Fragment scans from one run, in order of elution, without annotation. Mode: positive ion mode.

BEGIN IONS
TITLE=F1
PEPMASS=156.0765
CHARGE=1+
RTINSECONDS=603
110.0716 100
98.0479 97
139.0739 91
114.0668 22
156.0769 4
END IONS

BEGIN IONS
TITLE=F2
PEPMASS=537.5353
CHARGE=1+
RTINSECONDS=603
282.2788 100
281.2948 23
299.3053 11
END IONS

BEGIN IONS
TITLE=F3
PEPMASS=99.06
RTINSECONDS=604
82.0657 100
81.0705 17
END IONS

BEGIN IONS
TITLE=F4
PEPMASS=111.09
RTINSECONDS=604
111.0919 100
88.0048 32
97.0099 12
94.0655 3
96.0560 1
96.0686 1
END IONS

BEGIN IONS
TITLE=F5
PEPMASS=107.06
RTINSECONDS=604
107.0607 100
91.0547 41
80.0501 23
105.0701 22
END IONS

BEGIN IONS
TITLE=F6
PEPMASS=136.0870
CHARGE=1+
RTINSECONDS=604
136.0869 100
95.0608 39
109.0763 24
96.0686 23
119.0607 6
91.0546 3
121.1012 2
82.0654 2
83.0610 2
93.0453 2
93.0702 2
107.0606 2
END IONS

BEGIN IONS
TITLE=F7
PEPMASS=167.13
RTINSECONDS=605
125.0823 100
167.1289 12
150.1025 9
149.0231 4
END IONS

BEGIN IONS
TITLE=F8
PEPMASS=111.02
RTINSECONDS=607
88.0047 100
97.0099 28
94.0655 11
83.0608 5
96.0560 5
END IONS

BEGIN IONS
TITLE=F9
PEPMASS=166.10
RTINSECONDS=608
124.0871 100
166.0974 56
115.9643 15
142.9665 14
125.0709 7
84.0449 7
END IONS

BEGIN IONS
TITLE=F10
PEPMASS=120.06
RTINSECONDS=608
93.0452 100
105.0701 41
92.0581 26
91.0550 10
END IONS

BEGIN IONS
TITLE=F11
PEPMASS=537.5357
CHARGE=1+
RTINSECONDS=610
282.2789 100
281.2950 23
299.3055 10
END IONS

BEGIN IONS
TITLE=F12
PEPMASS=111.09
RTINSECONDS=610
111.0920 100
88.0048 33
97.0100 12
94.0655 3
96.0560 2
END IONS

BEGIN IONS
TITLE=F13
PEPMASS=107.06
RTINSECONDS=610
107.0608 100
91.0547 40
105.0706 23
80.0500 20
95.0494 4
END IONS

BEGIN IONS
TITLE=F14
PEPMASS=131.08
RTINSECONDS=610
88.0048 100
97.0099 34
115.9645 33
85.0765 20
89.9403 15
107.9511 5
116.9722 5
END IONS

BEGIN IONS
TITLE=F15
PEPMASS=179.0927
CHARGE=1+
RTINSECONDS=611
137.0821 100
179.0927 19
95.0608 17
END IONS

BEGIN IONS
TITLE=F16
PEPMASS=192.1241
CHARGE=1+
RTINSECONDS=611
192.1240 100
110.0716 36
175.0979 36
151.0976 36
119.0493 34
112.0871 23
152.1058 20
150.1027 20
134.0712 13
109.0763 12
149.0821 9
124.0872 9
111.0792 7
178.1219 7
147.1247 6
END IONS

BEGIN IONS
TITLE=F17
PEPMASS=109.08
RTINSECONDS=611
109.0764 100
81.0704 22
82.0657 11
107.0864 2
END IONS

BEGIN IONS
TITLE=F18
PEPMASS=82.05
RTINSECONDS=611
82.0531 100
82.0657 65
81.0454 44
82.0486 39
END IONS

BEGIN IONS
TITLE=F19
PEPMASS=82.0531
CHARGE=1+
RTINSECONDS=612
82.0532 100
81.0453 52
82.0657 50
82.0486 41
END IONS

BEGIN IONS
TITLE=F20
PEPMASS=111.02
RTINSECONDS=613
88.0048 100
97.0100 27
94.0656 9
96.0686 5
END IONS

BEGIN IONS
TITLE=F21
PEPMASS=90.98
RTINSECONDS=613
88.0047 100
89.0024 43
84.9463 7
END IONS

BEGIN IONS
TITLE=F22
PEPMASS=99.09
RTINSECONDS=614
82.0657 100
99.0920 31
81.0704 19
88.0047 9
END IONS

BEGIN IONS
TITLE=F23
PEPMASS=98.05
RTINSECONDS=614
98.0479 100
81.0452 60
END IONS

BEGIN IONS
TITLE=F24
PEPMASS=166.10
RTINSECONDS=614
124.0871 100
166.0975 53
142.9669 12
115.9643 11
125.0710 9
84.0449 6
END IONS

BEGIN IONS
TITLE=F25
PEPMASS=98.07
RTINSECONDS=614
98.0717 100
81.0453 20
81.0706 1
END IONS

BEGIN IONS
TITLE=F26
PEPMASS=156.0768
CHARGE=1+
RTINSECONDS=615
110.0717 100
139.0739 78
98.0479 70
114.0665 18
156.0800 12
END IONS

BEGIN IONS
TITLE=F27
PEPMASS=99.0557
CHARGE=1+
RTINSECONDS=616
82.0657 100
99.0557 49
81.0705 12
88.0047 8
END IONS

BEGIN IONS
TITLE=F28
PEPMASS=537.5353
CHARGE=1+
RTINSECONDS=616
282.2790 100
281.2950 22
299.3052 12
END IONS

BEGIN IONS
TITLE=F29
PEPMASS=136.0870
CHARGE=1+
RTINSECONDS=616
136.0869 100
95.0609 35
109.0764 29
96.0686 20
119.0606 6
83.0608 5
91.0547 3
82.0656 2
108.0816 2
108.0889 2
107.0612 2
109.0111 2
93.0703 2
END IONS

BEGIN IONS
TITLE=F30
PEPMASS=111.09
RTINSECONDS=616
111.0919 100
88.0048 32
97.0099 13
94.0655 4
106.0150 1
END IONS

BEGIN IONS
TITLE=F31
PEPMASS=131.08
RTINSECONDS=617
88.0047 100
97.0099 36
115.9643 22
89.9404 20
85.0765 12
107.9506 4
END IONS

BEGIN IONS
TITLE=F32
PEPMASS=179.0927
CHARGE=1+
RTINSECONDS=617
137.0822 100
179.0927 18
95.0609 16
END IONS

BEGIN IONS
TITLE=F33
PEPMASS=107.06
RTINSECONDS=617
107.0607 100
91.0547 30
80.0500 19
105.0703 15
END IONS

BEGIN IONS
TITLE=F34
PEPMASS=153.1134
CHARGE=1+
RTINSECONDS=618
112.0872 100
153.1134 56
136.0870 32
111.0918 18
95.0607 17
110.0716 13
111.0799 8
85.0765 7
135.1173 4
97.0649 4
END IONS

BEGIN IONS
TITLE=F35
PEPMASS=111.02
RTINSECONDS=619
88.0047 100
97.0099 28
94.0656 9
96.0687 5
96.0560 4
END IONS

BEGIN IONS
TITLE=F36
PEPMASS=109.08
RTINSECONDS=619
109.0763 100
81.0705 16
82.0658 11
92.0498 1
81.0453 1
END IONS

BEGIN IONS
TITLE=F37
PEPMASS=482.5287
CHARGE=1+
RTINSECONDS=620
482.5290 100
464.5178 13
254.2843 10
258.2791 6
218.1351 1
398.7814 1
85.8709 1
124.9086 1
END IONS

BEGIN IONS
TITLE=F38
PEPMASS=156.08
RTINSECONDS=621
110.0716 100
98.0479 82
139.0740 76
114.0664 21
END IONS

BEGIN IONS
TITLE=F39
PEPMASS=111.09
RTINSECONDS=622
111.0919 100
88.0048 38
97.0099 12
94.0656 3
END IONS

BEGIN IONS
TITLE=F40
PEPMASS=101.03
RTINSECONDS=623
83.0497 100
84.0813 64
84.0689 31
89.0023 10
END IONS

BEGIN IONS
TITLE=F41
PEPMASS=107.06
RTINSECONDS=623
107.0607 100
91.0547 37
80.0502 27
105.0704 22
95.0495 4
END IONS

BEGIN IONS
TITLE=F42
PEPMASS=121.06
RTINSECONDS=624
81.0453 100
121.0640 83
93.0703 25
91.0549 6
END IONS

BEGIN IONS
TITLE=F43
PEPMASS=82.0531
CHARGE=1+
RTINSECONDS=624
82.0532 100
82.0658 53
81.0453 39
82.0487 32
END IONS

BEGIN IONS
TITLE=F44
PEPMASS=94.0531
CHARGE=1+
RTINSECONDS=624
94.0657 100
94.0532 13
94.0415 13
93.0452 4
END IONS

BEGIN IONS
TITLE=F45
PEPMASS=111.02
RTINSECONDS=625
88.0048 100
97.0100 30
94.0656 9
96.0686 5
96.0562 5
END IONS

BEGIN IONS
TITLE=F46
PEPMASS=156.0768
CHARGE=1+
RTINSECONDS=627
110.0716 100
98.0478 80
139.0740 78
114.0667 25
END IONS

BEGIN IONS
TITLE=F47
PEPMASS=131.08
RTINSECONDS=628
88.0047 100
115.9642 35
97.0099 34
89.9404 17
85.0767 16
107.9509 12
121.9657 5
98.0479 4
116.9725 4
END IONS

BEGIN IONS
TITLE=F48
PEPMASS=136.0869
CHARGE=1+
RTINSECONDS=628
136.0869 100
95.0608 34
109.0763 27
96.0686 22
121.1012 6
119.0605 6
91.0548 3
93.0704 2
83.0610 2
107.0603 2
END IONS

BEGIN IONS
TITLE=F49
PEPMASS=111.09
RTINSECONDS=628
111.0919 100
88.0047 32
97.0100 11
94.0653 3
96.0560 2
96.0686 2
83.0609 1
END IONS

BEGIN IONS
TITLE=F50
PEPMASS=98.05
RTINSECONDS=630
98.0479 100
81.0453 84
87.0047 4
END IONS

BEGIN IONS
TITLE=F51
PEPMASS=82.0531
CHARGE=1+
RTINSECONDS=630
82.0531 100
82.0656 46
82.0486 35
81.0452 33
END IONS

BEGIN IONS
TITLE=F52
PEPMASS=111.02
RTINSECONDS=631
88.0047 100
97.0099 32
94.0656 7
END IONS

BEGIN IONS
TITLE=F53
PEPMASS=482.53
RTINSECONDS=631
482.5291 100
464.5185 11
254.2840 11
258.2787 4
282.3143 2
226.2527 1
85.1015 1
230.2469 1
286.3092 1
240.2695 1
229.2131 1
131.8474 1
END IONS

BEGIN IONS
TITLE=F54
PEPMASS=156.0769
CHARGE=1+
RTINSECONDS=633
98.0478 100
139.0739 89
110.0715 76
114.0665 19
END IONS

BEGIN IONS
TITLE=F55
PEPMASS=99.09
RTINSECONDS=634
82.0657 100
99.0920 30
81.0705 16
88.0046 9
END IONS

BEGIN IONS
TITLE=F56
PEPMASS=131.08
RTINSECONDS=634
88.0047 100
115.9642 24
97.0100 24
89.9404 13
85.0766 10
107.9510 4
END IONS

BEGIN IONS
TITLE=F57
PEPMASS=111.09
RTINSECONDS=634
111.0920 100
88.0048 41
97.0100 13
94.0655 3
END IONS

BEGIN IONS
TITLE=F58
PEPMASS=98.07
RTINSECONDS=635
98.0718 100
81.0453 21
END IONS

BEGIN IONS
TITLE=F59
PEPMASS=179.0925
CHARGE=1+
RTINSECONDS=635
137.0821 100
179.0925 19
95.0608 18
END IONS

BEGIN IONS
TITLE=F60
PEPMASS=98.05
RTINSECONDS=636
98.0479 100
81.0454 60
END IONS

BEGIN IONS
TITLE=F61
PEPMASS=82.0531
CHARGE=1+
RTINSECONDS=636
82.0531 100
82.0656 40
82.0486 36
81.0453 25
END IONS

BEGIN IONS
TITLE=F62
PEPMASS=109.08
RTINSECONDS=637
109.0763 100
81.0705 16
82.0658 10
107.0857 2
86.0070 1
END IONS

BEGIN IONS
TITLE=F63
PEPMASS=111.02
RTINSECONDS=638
88.0047 100
97.0099 29
94.0656 8
END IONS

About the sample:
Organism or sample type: Streptomyces albus
Acquired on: Q Exactive
Preparation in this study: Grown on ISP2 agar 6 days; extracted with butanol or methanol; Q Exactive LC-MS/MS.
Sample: time: 6 days; medium: ISP2 agar; strain: J1074; extract: methanol
Title: Streptomyces albus J1074
